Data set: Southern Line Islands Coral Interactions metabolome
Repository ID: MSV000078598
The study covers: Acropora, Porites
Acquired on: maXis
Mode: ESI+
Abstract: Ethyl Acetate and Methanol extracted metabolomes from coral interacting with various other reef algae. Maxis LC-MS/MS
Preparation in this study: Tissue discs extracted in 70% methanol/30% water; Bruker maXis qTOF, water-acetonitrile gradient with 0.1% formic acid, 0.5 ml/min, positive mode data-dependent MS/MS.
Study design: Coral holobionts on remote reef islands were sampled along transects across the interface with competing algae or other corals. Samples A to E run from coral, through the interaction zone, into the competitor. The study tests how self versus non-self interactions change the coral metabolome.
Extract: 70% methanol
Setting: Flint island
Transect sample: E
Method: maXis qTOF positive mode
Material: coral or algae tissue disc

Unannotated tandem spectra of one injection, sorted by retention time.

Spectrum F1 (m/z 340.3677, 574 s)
93.071=57.1
100.072=48.0
103.986=42.9
105.032=53.2
107.088=45.4
110.106=66.2
116.106=57.1
121.102=66.2
122.103=35.0
129.143=11.7
135.076=54.5
135.125=55.8
149.095=28.6
149.132=46.7
153.049=35.0
178.818=71.4
179.167=39.0
182.895=57.1
198.074=62.3
205.116=51.9
209.129=23.4
212.200=44.2
228.229=48.0
237.139=37.7
252.155=36.4
273.060=44.2
278.281=53.2
301.216=44.2
326.842=41.6
338.252=51.9
338.338=100.0

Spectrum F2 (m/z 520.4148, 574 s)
111.119=24.0
137.095=21.9
143.036=14.6
149.095=19.0
157.046=13.7
163.111=12.9
163.135=14.6
179.149=17.2
183.167=13.5
191.105=20.2
191.133=15.5
192.112=14.6
209.113=31.6
227.025=13.2
229.219=15.2
232.132=47.1
236.136=14.3
237.115=24.6
250.143=100.0
251.149=37.1
271.195=14.9
275.196=13.5
278.140=15.2
293.102=13.2
296.147=39.8
297.146=17.8
315.185=12.9
349.185=17.0
373.232=17.2
408.271=33.0
411.159=14.9
456.418=13.7
463.348=13.7
517.470=22.2
518.432=17.0
518.467=26.0

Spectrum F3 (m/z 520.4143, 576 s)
137.136=10.7
141.035=7.6
149.099=13.1
151.105=7.9
163.112=13.1
175.953=7.6
191.106=9.2
192.109=7.7
208.911=8.9
209.119=11.5
224.135=8.7
236.135=7.7
237.127=10.3
245.079=8.4
250.146=100.0
251.150=13.6
252.152=8.5
252.275=7.6
268.114=7.4
278.137=26.1
279.163=8.2
296.150=12.6
297.151=7.6
324.185=7.6
337.229=12.2
363.265=8.2
363.352=7.7
407.246=9.2
409.281=12.3
426.396=8.4
445.259=7.9
457.436=8.7
459.333=10.5
483.811=7.6
517.458=17.9
518.463=12.8

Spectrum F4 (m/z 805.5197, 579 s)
131.072=26.5
149.127=29.9
175.109=43.5
184.081=28.6
220.135=31.3
226.952=74.9
233.174=29.9
272.160=35.4
286.307=27.2
294.949=27.9
305.174=31.3
323.128=31.3
327.140=26.5
349.185=27.2
373.721=29.9
382.303=28.6
392.251=31.3
410.864=27.2
413.252=27.2
415.173=100.0
416.176=38.1
417.174=28.6
449.252=28.6
467.007=36.1
469.251=27.2
471.234=70.8
472.235=77.5
478.409=27.2
486.335=28.6
521.386=27.9
527.297=40.1
543.178=30.6
631.357=27.2
802.505=29.2
803.554=29.2
803.605=27.2

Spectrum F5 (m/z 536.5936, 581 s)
97.100=18.5
121.103=19.8
125.102=16.9
143.104=16.0
165.163=18.1
172.120=18.1
178.144=19.3
181.089=18.5
189.164=17.3
211.083=16.9
254.283=26.3
259.138=16.0
270.322=29.6
282.311=23.5
284.298=21.0
295.155=19.8
314.233=17.3
320.210=16.0
323.337=18.9
324.978=21.8
375.191=19.3
387.812=19.8
401.301=16.5
405.181=17.7
421.214=17.7
471.092=19.8
478.286=16.5
492.554=100.0
493.554=19.3
494.584=18.1
495.261=21.0
515.398=17.7
520.606=17.3
534.327=20.2
534.413=26.8
534.445=18.5

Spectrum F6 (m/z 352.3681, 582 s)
95.088=50.9
97.067=31.8
97.101=31.8
107.084=42.7
114.097=24.5
121.098=40.9
123.119=40.9
124.106=39.1
127.073=32.7
132.096=22.7
135.112=73.6
140.141=41.8
141.094=31.8
142.120=37.3
149.128=26.4
152.147=40.0
158.139=32.7
165.089=30.0
174.989=23.6
178.170=35.4
185.107=38.2
186.116=37.3
205.157=24.5
231.132=40.9
237.100=18.2
261.183=36.4
282.148=21.8
283.161=30.0
284.294=100.0
285.299=29.1
293.167=30.9
310.038=26.4
324.322=36.4
350.177=23.6

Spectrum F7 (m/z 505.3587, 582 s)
99.086=32.3
123.041=35.3
132.992=39.8
133.104=35.3
149.052=36.1
153.015=39.1
169.048=33.8
189.166=30.8
195.064=30.8
207.103=40.6
226.942=32.3
232.920=33.8
235.126=37.6
253.172=33.8
267.144=32.3
282.101=34.6
289.137=35.3
291.242=42.1
302.148=44.4
317.282=36.8
357.244=30.8
359.207=31.6
371.163=33.8
393.223=100.0
395.236=60.9
404.326=36.1
405.222=32.3
419.292=33.1
435.238=36.8
463.202=31.6
474.320=31.6
502.403=45.9
503.285=57.1
503.319=58.7
503.330=51.9
503.415=49.6

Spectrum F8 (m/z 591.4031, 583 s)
107.047=40.7
124.047=42.5
150.060=39.8
155.132=38.1
163.113=44.2
183.068=41.6
194.125=41.6
195.109=44.2
211.058=69.9
222.087=42.5
229.067=39.8
275.167=45.1
280.109=64.6
294.139=55.8
311.260=69.0
312.261=38.9
319.256=38.1
335.190=42.5
335.221=53.1
376.282=40.7
394.366=38.9
419.239=66.4
436.734=62.0
452.208=39.8
472.345=39.8
479.263=70.8
480.263=77.9
491.442=39.8
531.366=100.0
532.377=39.8
533.456=44.2
554.376=39.8
557.971=39.8
588.434=42.5
588.491=63.7
589.453=73.5

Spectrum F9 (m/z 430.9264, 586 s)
90.975=28.9
113.060=25.6
122.103=19.9
123.119=33.3
149.101=30.1
158.964=100.0
160.109=25.0
177.104=22.4
184.892=18.6
197.017=23.1
207.137=24.4
226.944=51.9
235.222=30.1
247.180=17.3
250.250=21.2
252.917=21.8
261.153=19.9
283.905=35.3
295.185=28.9
311.297=22.4
319.187=32.1
321.239=19.9
333.202=21.2
345.288=17.3
361.666=23.7
363.174=21.2
371.290=20.5
373.257=28.2
383.363=16.7
385.240=23.1
391.303=24.4
402.940=19.9
415.282=24.4
429.142=19.9
429.228=24.4
429.318=51.3

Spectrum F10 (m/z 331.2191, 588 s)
90.971=41.3
98.066=45.7
211.117=40.2
225.008=65.2
262.167=40.2
275.156=37.0
313.153=35.8
329.194=100.0

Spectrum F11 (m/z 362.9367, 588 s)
90.981=23.3
121.065=14.4
121.100=16.5
127.039=13.6
153.095=17.4
158.962=100.0
159.968=14.0
167.035=16.9
193.087=14.4
196.997=18.2
198.784=13.1
207.131=14.0
223.098=16.1
226.948=49.6
231.073=18.6
231.164=14.4
233.152=15.7
235.124=18.2
240.279=18.2
247.133=19.9
261.185=19.5
267.114=14.0
289.217=14.0
295.107=16.9
303.189=14.8
303.227=13.6
305.170=18.2
308.126=14.4
319.134=17.8
323.153=19.5
326.353=16.9
345.214=16.1
358.157=22.0
361.157=50.8
361.223=85.6
361.269=98.7

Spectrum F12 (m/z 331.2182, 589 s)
91.053=82.8
104.965=70.7
111.130=75.9
121.052=87.9
123.117=55.2
125.023=87.9
163.077=72.4
193.128=31.0
220.133=60.4
234.154=63.8
259.146=56.9
263.135=56.9
274.190=74.1
275.163=84.5
278.229=41.4
283.150=48.3
329.208=100.0
329.283=65.5

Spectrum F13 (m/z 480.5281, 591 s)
112.055=21.7
123.115=25.2
165.139=26.3
172.169=21.2
177.090=20.7
177.109=22.2
214.249=20.7
228.233=22.2
240.267=22.2
242.278=21.7
249.718=21.7
254.284=98.0
255.282=26.8
256.261=100.0
258.276=54.6
269.710=28.8
282.316=33.3
284.284=38.9
285.291=24.8
286.321=23.7
340.354=21.2
343.073=20.7
365.202=21.2
373.221=33.3
379.259=21.2
403.319=22.2
410.268=24.3
421.249=42.4
423.253=21.7
424.317=28.8
424.454=23.2
425.053=21.2
464.520=43.4
466.281=26.3
477.293=26.3
478.533=46.0

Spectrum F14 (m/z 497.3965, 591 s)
96.132=11.2
109.064=44.8
109.087=10.1
110.067=10.5
111.042=9.4
111.077=11.4
125.052=10.3
137.060=18.5
138.063=9.2
153.051=22.7
158.965=31.3
179.096=9.8
181.050=100.0
182.053=27.0
183.137=11.0
191.062=9.8
199.067=13.3
207.101=9.4
209.170=9.6
226.952=32.3
238.253=10.3
252.870=11.4
257.122=11.0
270.272=14.4
278.784=9.4
337.203=9.4
366.119=9.4
383.226=20.1
418.444=11.7
455.322=12.1
494.569=40.7
495.269=13.5
495.340=17.8
495.410=9.4
495.521=13.3
495.567=18.1

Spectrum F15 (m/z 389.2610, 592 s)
123.042=70.9
123.079=58.2
135.111=67.3
149.023=47.3
150.023=65.5
151.034=81.8
161.067=58.2
181.080=100.0
184.890=36.4
201.044=45.5
215.125=60.0
223.096=52.7
242.859=38.2
251.098=50.9
251.129=30.9
252.120=69.1
277.144=81.8
284.203=58.2
287.143=43.6
289.103=50.9
289.174=61.8
301.179=83.6
313.185=43.6
331.205=92.8
332.269=56.4
333.246=74.6
335.232=83.6
345.236=34.5
346.247=65.5
361.264=43.6
378.368=49.1
387.192=43.6
387.232=72.7

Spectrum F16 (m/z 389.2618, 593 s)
124.122=66.1
135.076=50.0
149.018=51.6
169.099=54.8
184.895=64.5
188.975=46.8
193.092=85.5
202.052=82.2
215.124=62.9
226.144=83.9
247.143=35.5
251.173=40.3
262.132=40.3
275.061=41.9
275.157=50.0
277.174=53.2
277.178=77.4
291.242=53.2
292.153=48.4
296.359=40.3
303.224=38.7
315.175=56.4
317.203=69.3
319.070=48.4
323.143=40.3
329.185=71.0
331.185=46.8
331.214=58.1
333.206=54.8
347.229=100.0
364.232=37.1
385.181=37.1
387.172=37.1
387.204=43.5
387.246=79.0
387.294=96.8

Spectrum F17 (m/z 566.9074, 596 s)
90.985=9.9
128.104=10.1
158.968=19.4
198.044=10.6
226.951=100.0
227.957=12.1
228.953=11.6
242.921=10.4
243.209=10.4
244.176=11.4
282.307=18.9
284.297=12.4
292.217=10.1
308.203=10.6
309.168=10.9
312.154=12.6
315.938=10.1
354.299=10.9
355.240=11.6
362.927=25.5
390.268=10.9
405.332=11.9
430.367=13.9
430.946=10.4
433.262=10.9
450.452=18.4
481.279=10.4
495.180=10.9
496.305=13.9
513.158=11.6
513.245=10.6
514.245=10.9
537.474=11.1
563.377=16.4
564.376=23.0
565.347=16.7

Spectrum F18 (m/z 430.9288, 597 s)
61.026=27.9
90.978=26.0
100.040=26.7
109.070=24.2
123.079=28.5
137.131=26.0
147.114=21.2
158.964=100.0
159.968=25.5
175.030=21.2
178.061=29.7
187.142=20.6
203.103=20.0
223.125=28.5
226.948=26.7
236.122=19.4
252.872=27.3
259.024=24.2
259.089=23.6
272.202=23.6
275.159=26.0
279.152=22.4
315.181=29.7
318.298=20.6
322.227=21.2
336.231=21.2
341.194=24.2
359.246=23.0
361.226=20.6
373.243=22.4
374.263=25.5
415.277=30.9
429.236=23.0
429.278=24.2
429.317=37.0
429.425=19.4

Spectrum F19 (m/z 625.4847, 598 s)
121.060=18.5
122.105=13.9
123.040=26.7
135.007=17.5
151.073=18.2
153.056=14.5
160.071=16.5
181.051=54.4
181.087=33.0
207.062=22.1
207.202=14.5
209.078=60.1
221.081=17.2
235.087=14.5
253.069=100.0
254.077=21.4
269.245=16.2
271.087=21.8
272.091=19.1
276.200=15.8
298.910=15.8
335.235=16.2
358.240=16.8
420.089=14.2
445.367=14.2
483.380=17.2
489.918=14.2
520.328=17.2
538.582=14.9
559.532=17.2
622.428=29.1
622.489=14.9
623.285=14.2
623.413=18.2
623.425=24.4
625.488=23.4

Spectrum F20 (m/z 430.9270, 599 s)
125.099=17.3
149.022=18.3
158.966=100.0
162.064=20.2
173.124=20.2
175.033=24.0
181.147=21.6
186.023=24.5
189.103=16.8
205.085=23.1
205.116=19.7
217.008=21.6
219.133=20.7
221.073=20.2
251.022=20.7
263.125=26.4
273.166=17.3
279.193=17.3
291.157=18.3
300.164=17.3
313.249=17.8
316.321=18.8
319.205=18.3
328.110=18.8
343.150=18.3
361.185=23.1
371.159=18.8
371.215=20.7
373.202=19.2
373.237=19.2
376.257=20.7
387.231=18.3
415.282=18.8
428.466=20.7
429.239=18.3
429.341=19.2

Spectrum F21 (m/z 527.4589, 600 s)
119.085=55.3
136.122=54.1
142.868=45.9
191.071=48.2
205.120=42.3
207.028=51.8
252.875=50.6
281.002=45.9
283.319=43.5
292.232=51.8
294.328=42.3
296.305=42.3
337.156=48.2
373.233=42.3
386.210=61.2
390.352=44.7
417.370=50.6
431.281=52.9
441.391=47.1
443.397=43.5
457.394=51.8
460.404=47.1
463.073=55.3
464.432=42.3
472.241=49.4
481.350=50.6
486.551=47.1
493.574=55.3
507.530=44.7
508.543=43.5
524.609=100.0
525.287=88.2
525.341=48.2
525.433=56.5
525.588=48.2
525.850=47.1

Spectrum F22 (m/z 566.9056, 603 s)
89.018=9.1
111.082=8.5
116.049=8.3
139.073=9.1
149.135=8.3
151.157=8.1
158.965=21.7
161.129=8.9
165.173=13.4
179.104=9.3
199.034=8.3
217.158=9.1
223.132=8.3
226.952=100.0
227.956=8.1
233.124=9.9
249.150=10.5
251.121=11.2
280.312=9.9
299.907=10.1
319.235=8.1
347.263=12.6
444.391=8.1
465.519=10.7
481.429=8.9
505.416=9.5
510.589=8.7
520.581=10.7
521.589=9.3
544.866=8.1
548.583=14.8
563.380=12.8
564.383=26.6
565.339=9.1
565.373=12.2
566.906=10.5

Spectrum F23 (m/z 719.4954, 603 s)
117.093=40.0
123.040=39.3
155.105=34.1
221.136=35.6
223.094=34.8
226.955=56.3
243.939=51.8
249.141=39.3
251.127=42.2
257.136=32.6
268.102=33.3
272.211=38.5
275.166=38.5
277.145=33.3
279.154=38.5
304.241=35.6
312.869=34.1
333.160=34.8
333.236=33.3
333.265=36.3
377.228=40.0
381.290=56.3
437.192=37.8
445.273=40.7
466.534=100.0
467.289=38.5
467.540=52.6
480.556=35.6
481.539=32.6
488.438=35.6
519.362=43.0
535.393=33.3
559.208=33.3
561.366=37.8
689.194=38.5
717.589=61.5

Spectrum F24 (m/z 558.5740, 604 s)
117.089=59.5
135.003=46.4
140.113=47.6
158.966=67.8
161.028=54.7
191.101=50.0
194.195=57.1
216.918=69.0
217.052=58.3
223.091=64.3
226.956=88.1
242.113=59.5
243.937=46.4
249.112=58.3
249.222=46.4
259.128=55.9
266.852=46.4
305.169=54.7
325.137=67.8
333.156=47.6
333.280=61.9
335.223=46.4
375.329=53.6
429.329=48.8
447.276=58.3
449.166=47.6
453.297=48.8
488.825=61.9
489.397=55.9
490.459=48.8
501.388=63.1
501.440=53.6
528.233=63.1
539.380=48.8
555.463=100.0
556.354=51.2

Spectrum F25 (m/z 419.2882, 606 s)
107.088=41.4
121.104=35.3
151.033=37.1
152.070=31.9
167.114=29.3
191.075=45.7
204.099=37.9
215.030=37.1
216.916=31.0
227.153=29.3
233.129=30.2
236.139=29.3
238.151=31.0
262.147=41.4
291.119=31.0
301.156=29.3
309.157=37.1
319.222=36.2
323.239=33.6
330.164=32.8
346.179=36.2
349.177=36.2
359.216=56.0
359.246=57.8
360.265=43.1
361.231=52.6
363.172=37.1
371.235=32.8
388.237=35.3
393.087=36.2
401.300=47.4
417.153=31.0
417.256=100.0
417.293=60.3
417.345=35.3
417.382=31.0

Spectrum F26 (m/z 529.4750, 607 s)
109.100=11.7
146.977=13.2
153.004=12.3
158.035=13.2
191.029=14.9
197.073=14.9
207.111=12.3
207.214=14.0
216.929=14.0
221.123=11.7
226.947=20.8
239.114=11.7
262.170=13.2
270.112=11.4
280.237=14.0
291.201=14.9
309.147=12.3
309.245=12.9
317.227=13.4
333.274=14.3
349.182=12.3
373.336=11.4
397.334=11.4
431.273=11.4
431.374=14.3
433.266=14.3
460.284=12.3
471.434=12.3
475.428=14.3
493.560=11.4
494.772=15.2
511.347=11.4
526.359=12.3
527.332=13.4
527.442=100.0

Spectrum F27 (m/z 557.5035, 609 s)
121.063=42.1
137.051=38.6
155.104=40.3
209.127=34.2
216.919=54.4
233.120=37.7
239.130=34.2
248.192=35.1
268.306=38.6
270.973=42.1
277.181=38.6
281.141=39.5
303.190=42.1
317.157=45.6
332.233=40.3
336.141=44.7
347.147=40.3
361.159=38.6
413.297=36.8
417.333=40.3
429.345=41.2
435.025=43.9
442.148=49.1
461.378=40.3
487.363=37.7
487.410=54.4
489.395=38.6
499.397=34.2
510.448=36.8
526.367=39.5
554.369=41.2
554.534=41.2
555.386=85.1
555.417=34.2
555.476=100.0

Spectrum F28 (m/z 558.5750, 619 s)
108.050=52.6
120.055=64.1
121.102=56.4
153.014=60.3
158.969=64.1
177.111=50.0
179.069=66.7
205.076=52.6
216.927=60.3
218.917=75.7
225.740=61.6
226.952=85.9
231.101=78.2
251.123=52.6
255.144=70.5
258.189=50.0
259.172=52.6
275.166=52.6
277.151=50.0
280.898=61.6
289.212=56.4
291.225=53.8
318.274=50.0
319.262=65.4
334.176=50.0
337.229=64.1
349.242=53.8
359.285=62.8
377.277=56.4
417.207=52.6
429.343=80.8
493.286=50.0
521.287=52.6
555.459=100.0
556.330=59.0
556.471=75.7

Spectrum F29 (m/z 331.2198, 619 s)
91.053=82.2
111.046=75.5
114.089=60.0
119.087=75.5
128.951=66.6
134.091=64.4
173.095=51.1
185.033=100.0
191.891=71.1
197.115=97.8
215.033=37.8
233.090=71.1
233.113=80.0
241.280=86.7
249.218=53.3
252.762=53.3
263.119=100.0
304.205=44.4
312.193=51.1
315.256=46.7
329.135=82.2
329.326=51.1

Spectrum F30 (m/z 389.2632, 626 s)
108.094=67.4
136.887=62.9
149.020=62.9
155.067=47.2
165.057=38.2
181.158=32.6
216.103=52.8
219.101=38.2
221.076=40.4
224.057=42.7
229.853=47.2
255.122=43.8
261.150=35.9
274.147=33.7
279.149=33.7
289.184=41.5
307.202=43.8
315.910=52.8
318.150=34.8
323.164=35.9
329.174=46.1
329.218=61.8
330.237=37.1
331.199=53.9
331.269=100.0
333.137=43.8
333.180=37.1
345.203=40.4
345.236=34.8
367.304=35.9
369.164=33.7
370.064=38.2
371.225=35.9
373.202=33.7
387.224=76.4
387.287=47.2

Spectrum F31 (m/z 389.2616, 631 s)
101.058=58.0
121.089=36.2
165.096=46.4
166.082=56.5
176.098=40.6
179.106=71.0
212.101=82.6
215.834=50.7
217.119=62.3
219.074=42.0
221.111=40.6
240.121=47.8
249.004=55.1
255.023=43.5
257.074=39.2
258.192=47.8
268.013=52.2
286.135=49.3
289.133=44.9
289.217=43.5
307.191=46.4
317.185=63.8
322.124=42.0
331.191=72.5
331.264=58.0
333.111=42.0
341.180=44.9
342.740=59.4
363.947=56.5
371.178=65.2
371.236=73.9
387.220=100.0
387.250=66.7

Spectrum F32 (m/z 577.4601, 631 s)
139.035=23.8
158.962=21.8
193.084=18.9
205.122=21.4
209.155=23.3
226.945=20.4
237.112=23.3
243.936=23.8
247.130=20.4
293.164=22.8
296.331=19.9
304.299=19.9
309.165=22.3
323.160=20.9
331.268=20.4
331.293=19.4
335.172=20.4
383.110=20.4
389.199=20.4
391.334=21.4
403.328=23.8
414.062=20.4
435.255=19.9
448.283=22.3
464.310=24.3
478.344=21.8
503.398=21.4
541.334=21.4
544.882=20.4
552.332=19.4
574.369=18.9
574.492=19.9
575.318=30.1
575.380=33.0
575.426=100.0
575.502=41.3

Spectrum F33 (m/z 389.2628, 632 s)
109.100=50.7
123.077=59.4
124.130=58.0
138.128=53.6
151.149=66.7
173.103=58.0
175.945=40.6
178.989=47.8
179.072=63.7
179.109=52.2
191.068=59.4
191.103=63.7
197.079=100.0
203.098=60.8
216.097=49.3
216.126=63.7
221.120=58.0
235.158=52.2
244.954=71.0
255.119=65.2
264.173=47.8
267.150=44.9
291.208=40.6
299.179=65.2
303.155=44.9
303.231=46.4
305.992=40.6
307.160=65.2
319.155=46.4
331.153=46.4
331.189=46.4
331.258=60.8
333.108=42.0
359.145=49.3
387.197=44.9
387.246=50.7

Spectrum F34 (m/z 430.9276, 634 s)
90.960=37.3
90.978=39.1
99.044=35.4
125.095=44.6
147.120=40.0
158.963=100.0
161.058=42.7
172.118=37.3
185.120=48.2
226.953=71.8
233.115=60.0
235.125=35.4
249.081=40.0
269.077=38.2
287.195=36.4
293.175=32.7
317.200=34.5
320.192=32.7
329.197=35.4
337.076=33.6
343.232=46.4
356.748=40.9
363.171=37.3
363.228=32.7
365.119=40.0
366.276=36.4
369.353=40.0
372.173=34.5
373.295=34.5
375.251=35.4
387.177=40.9
413.266=35.4
429.221=32.7
429.286=33.6
429.294=63.6
429.329=64.6

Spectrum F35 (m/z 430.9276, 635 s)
90.974=16.0
153.054=25.8
158.963=100.0
159.156=17.5
173.122=19.6
193.076=17.5
215.130=20.1
217.076=16.0
219.871=16.5
222.152=18.6
228.946=23.7
243.071=18.6
247.175=22.7
266.131=25.8
279.200=17.5
296.114=18.0
303.207=24.2
309.285=21.7
311.298=18.0
312.250=21.7
319.224=19.1
330.267=18.6
357.229=21.7
361.235=20.6
369.215=19.6
372.227=18.0
373.188=17.5
376.239=19.6
387.224=17.0
410.225=22.2
413.268=24.2
413.319=16.5
414.282=17.0
415.211=22.7
428.376=17.5
429.304=38.1

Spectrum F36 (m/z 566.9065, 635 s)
81.108=6.3
90.983=6.1
111.046=7.0
142.125=6.1
144.072=6.9
158.965=38.4
162.943=6.7
163.080=6.4
205.157=6.7
209.082=6.1
226.175=7.9
226.952=100.0
254.283=6.1
279.210=6.0
282.322=8.9
293.111=6.0
293.135=6.9
294.120=6.3
294.943=9.4
295.207=6.0
299.201=7.3
311.017=7.1
326.268=5.9
361.232=6.1
395.121=6.0
429.378=8.7
432.282=6.4
458.268=6.9
527.351=6.0
563.385=17.0
563.854=6.1
564.337=6.4
564.389=15.6
564.432=20.9
565.335=6.0
565.367=10.4

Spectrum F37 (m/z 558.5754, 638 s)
109.060=38.0
121.061=41.7
134.082=37.0
137.132=38.9
147.018=38.0
158.964=42.6
164.083=36.1
165.089=38.9
169.050=100.0
214.113=42.6
226.956=70.4
227.959=46.3
233.118=41.7
254.281=41.7
265.144=38.9
283.265=41.7
311.174=38.9
318.993=39.8
368.263=42.6
374.307=38.0
404.216=48.1
404.320=43.5
415.385=41.7
431.219=38.0
448.740=36.1
449.290=64.8
489.396=64.8
500.466=38.0
501.312=42.6
501.477=40.7
524.338=48.1
525.847=38.9
555.414=40.7
555.478=78.7

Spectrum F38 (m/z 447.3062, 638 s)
147.045=27.3
149.130=26.1
158.971=27.3
191.175=26.1
193.090=28.6
197.079=23.6
203.104=23.0
206.053=26.1
249.150=29.8
254.037=24.2
261.875=24.8
263.167=47.8
277.178=27.3
279.153=32.3
300.151=29.2
303.200=23.0
311.196=26.1
318.680=24.2
331.186=31.7
333.283=23.6
336.171=29.2
347.233=26.1
359.286=25.5
375.217=24.8
377.222=29.2
379.280=23.6
385.210=23.0
389.309=26.1
390.261=29.8
393.224=24.8
400.241=29.8
415.356=27.3
445.254=39.8
445.283=100.0
445.327=54.7
445.368=42.2

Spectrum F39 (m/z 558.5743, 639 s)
123.041=38.2
148.933=32.8
158.965=52.7
169.128=33.6
216.926=66.4
218.921=42.8
219.031=35.1
226.954=70.3
235.164=39.7
263.162=30.5
263.194=31.3
278.137=41.2
303.204=44.3
317.176=29.8
320.192=41.2
321.211=33.6
322.054=34.4
331.263=47.3
339.181=30.5
372.239=30.5
421.243=33.6
433.367=47.3
449.289=50.4
456.770=41.2
487.352=31.3
497.445=41.2
499.287=32.1
500.441=34.4
501.472=39.7
527.328=35.1
555.372=38.2
555.469=100.0
556.358=47.3
556.456=48.1

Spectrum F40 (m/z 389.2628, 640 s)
133.086=37.5
149.021=32.2
161.134=41.1
166.075=37.5
167.110=40.2
177.094=30.4
178.984=73.2
184.885=38.4
197.135=31.2
205.089=30.4
212.126=30.4
215.125=33.0
219.128=32.2
231.840=31.2
249.141=30.4
253.099=33.0
255.133=58.9
261.139=50.9
265.112=47.3
275.052=34.8
277.137=54.5
299.204=38.4
319.146=30.4
319.256=27.7
331.143=37.5
331.185=29.5
331.255=33.9
333.171=33.9
333.203=28.6
343.195=35.7
373.242=28.6
385.261=43.8
387.195=100.0
387.232=72.3
387.273=36.6
387.389=25.9
